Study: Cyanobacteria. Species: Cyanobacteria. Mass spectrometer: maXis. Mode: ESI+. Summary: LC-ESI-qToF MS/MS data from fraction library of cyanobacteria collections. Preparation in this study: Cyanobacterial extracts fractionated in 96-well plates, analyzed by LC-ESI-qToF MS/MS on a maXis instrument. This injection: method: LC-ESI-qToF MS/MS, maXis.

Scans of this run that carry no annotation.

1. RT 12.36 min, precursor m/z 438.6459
ms2 <- data.frame(x = c(315.3155, 227.0677, 146.1893, 372.3493, 393.3070, 244.0655, 368.9612, 302.7271, 371.3424),
  height = c(100, 93, 91, 91, 91, 82, 82, 80, 57))

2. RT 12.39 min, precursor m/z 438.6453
ms2 <- data.frame(x = c(371.2697, 159.0056, 436.3284, 315.2351, 242.9003, 401.2714, 328.9686, 190.0603, 216.9886, 227.0094, 372.2555),
  height = c(100, 76, 76, 69, 67, 67, 62, 60, 56, 44, 43))

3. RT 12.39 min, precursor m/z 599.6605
ms2 <- data.frame(x = c(227.0063, 363.0153, 431.0221, 159.0024, 295.0133, 136.1430, 509.7220, 578.3116, 567.0228, 242.9716, 201.0063, 405.0363, 569.5090, 596.7745, 434.2768, 276.9966, 432.0149, 113.9783, 558.7158, 558.9182, 499.0341),
  height = c(100, 45, 31, 30, 26, 16, 15, 15, 15, 14, 14, 14, 13, 13, 12, 12, 12, 11, 11, 11, 8))

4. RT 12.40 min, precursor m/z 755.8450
ms2 <- data.frame(x = c(711.5615, 712.5674, 713.5693, 227.0053, 710.5687, 694.5215, 363.0177, 712.6312, 655.5187, 702.5572, 499.0331, 752.6337, 431.0342, 709.3214, 252.9669, 715.9582, 305.2626, 646.6658, 488.9952, 656.4975, 499.5629, 712.8671),
  height = c(100, 70, 25, 25, 20, 10, 10, 9, 6, 6, 6, 6, 6, 6, 5, 5, 5, 5, 5, 5, 5, 5))

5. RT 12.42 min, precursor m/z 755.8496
ms2 <- data.frame(x = c(711.3848, 712.3890, 713.3876, 226.9525, 695.3530, 362.9328, 714.3917, 710.3842, 656.3398, 317.0611, 430.9157, 696.3499, 752.4162, 403.1736, 180.8658, 213.0177, 500.9278, 559.8737, 710.0806, 710.8710, 443.8080, 387.1551),
  height = c(100, 92, 36, 13, 13, 11, 8, 7, 7, 6, 6, 6, 6, 6, 5, 5, 5, 5, 5, 5, 5, 5))

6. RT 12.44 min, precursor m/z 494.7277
ms2 <- data.frame(x = c(227.0104, 363.0212, 159.0032, 451.1786, 318.8770, 407.1488, 460.4001, 469.0982, 293.2170, 316.8740, 173.0746, 201.9114, 436.1857, 234.1500, 252.7470, 295.0059, 431.0254, 447.8909, 480.5749, 492.6795, 378.9298, 448.3924),
  height = c(100, 47, 34, 11, 11, 11, 11, 10, 10, 10, 9, 9, 9, 9, 9, 9, 9, 8, 8, 8, 8, 8))

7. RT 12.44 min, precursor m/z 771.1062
ms2 <- data.frame(x = c(227.0100, 431.0296, 159.0030, 567.0364, 363.0214, 499.0312, 635.0460, 473.1976, 295.0171, 366.9980, 703.0424, 701.5807, 500.0498, 418.1224, 342.8698, 131.1004, 327.3121, 365.0287, 637.1888, 242.9887, 507.2746, 565.1035),
  height = c(100, 54, 49, 43, 40, 37, 26, 13, 11, 9, 9, 8, 8, 7, 7, 7, 7, 6, 6, 6, 6, 6))

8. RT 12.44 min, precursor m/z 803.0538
ms2 <- data.frame(x = c(227.0092, 499.0335, 431.0222, 635.0351, 295.0213, 159.0028, 363.0228, 567.0262, 703.0533, 441.3988, 760.9784, 709.5569, 218.9737, 500.0467, 426.4422, 352.1088, 476.3907, 448.0120, 575.6904, 589.6482, 228.0227, 301.2834),
  height = c(100, 23, 20, 19, 15, 14, 14, 13, 13, 10, 10, 10, 9, 9, 8, 8, 8, 7, 7, 7, 7, 7))

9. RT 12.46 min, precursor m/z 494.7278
ms2 <- data.frame(x = c(227.0097, 363.0205, 159.0044, 492.6795, 295.0159, 431.0258, 293.0295, 492.4224, 471.9237, 357.2392, 448.0196, 465.9046, 195.1546, 447.8945, 390.4056, 492.9261, 315.8140, 491.6545, 351.8534, 353.0267, 453.8994, 489.9740),
  height = c(100, 23, 8, 7, 4, 4, 3, 3, 3, 3, 3, 3, 2, 2, 2, 2, 2, 2, 2, 2, 2, 2))

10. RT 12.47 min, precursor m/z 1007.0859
ms2 <- data.frame(x = c(227.0076, 431.0262, 363.0212, 159.0032, 499.0352, 703.0612, 244.8841, 228.0127, 458.4014, 274.9801, 834.5494, 912.1913, 736.0342, 195.1685, 349.2929, 495.6939, 530.9949, 975.1146, 302.2139, 257.0265, 873.5682, 799.0025),
  height = c(100, 14, 13, 12, 11, 11, 10, 8, 8, 8, 8, 7, 7, 7, 7, 7, 7, 7, 7, 7, 7, 7))

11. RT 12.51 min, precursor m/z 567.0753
ms2 <- data.frame(x = c(227.0247, 363.0448, 159.0152, 295.0330, 431.0542, 228.0273, 160.0224, 364.0442, 499.0718, 393.6996, 247.9631, 361.0548, 365.0443, 432.0513, 295.1784, 433.0599, 510.7155, 520.6511, 361.3196, 563.5270, 77.0291, 523.7352),
  height = c(100, 56, 54, 39, 30, 12, 11, 9, 9, 8, 7, 7, 7, 6, 6, 5, 5, 5, 5, 5, 5, 5))

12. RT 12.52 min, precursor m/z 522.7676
ms2 <- data.frame(x = c(522.7681, 520.7501, 184.9451, 388.9757, 481.1642, 231.2134, 231.0107, 184.7814, 480.6682, 508.9402, 520.0790, 321.9530, 330.9641, 363.0309, 466.0633, 159.0118, 227.0221, 484.5279, 320.9751, 252.9689, 272.1475, 344.9663),
  height = c(100, 9, 7, 7, 5, 5, 5, 4, 4, 4, 4, 4, 4, 4, 4, 4, 4, 4, 3, 3, 3, 3))
